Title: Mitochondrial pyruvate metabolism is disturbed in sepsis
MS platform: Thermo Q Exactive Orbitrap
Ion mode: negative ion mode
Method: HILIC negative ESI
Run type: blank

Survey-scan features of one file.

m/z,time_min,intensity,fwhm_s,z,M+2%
161.046,0.78,1.2e7,2,-,-
236.976,0.78,1.1e7,3,-,-
238.968,0.78,6.5e6,4,-,-
208.950,0.78,6.0e6,6,-,-
157.016,0.78,1.2e6,4,-,-
233.867,0.79,8.9e6,4,-,-
177.968,0.79,6.5e6,17,-,-
232.869,0.79,5.0e6,4,-,-
125.024,0.79,1.8e6,20,-,-
101.061,0.79,8.3e5,15,-,-
261.097,0.79,3.6e5,44,-,-
333.791,0.79,3.6e5,3,-,-
277.983,0.79,3.5e5,9,-,-
271.939,0.81,3.7e6,45,-,-
202.987,0.81,4.0e5,9,-,-
207.942,0.85,3.7e5,39,-,-
157.016,0.86,4.1e5,13,-,-
158.939,0.92,1.1e7,39,-,-
101.024,0.92,4.8e6,164,-,-
131.035,0.92,3.4e6,264,-,-
139.040,0.92,6.0e5,387,-,-
257.924,0.92,5.4e5,43,-,-
147.030,0.92,4.3e5,5,-,-
222.070,0.96,4.8e5,188,-,-
147.030,0.96,4.2e5,3,-,-
273.097,0.96,3.1e5,105,-,-
88.004,0.97,3.1e5,61,-,-
184.136,0.98,2.2e6,2,-,-
235.980,1.02,4.0e5,5,-,-
109.029,1.04,2.2e6,80,1,-
183.130,1.07,1.9e6,8,1,-
140.121,1.07,1.7e6,8,-,-
301.074,1.07,7.3e5,8,-,-
235.978,1.07,7.2e5,4,-,-
361.094,1.07,5.4e5,8,-,-
266.139,1.07,4.9e5,9,-,-
360.096,1.07,4.4e5,8,-,-
147.030,1.07,3.9e5,5,-,-
300.076,1.07,3.8e5,8,-,-
393.962,1.13,3.3e5,28,-,-
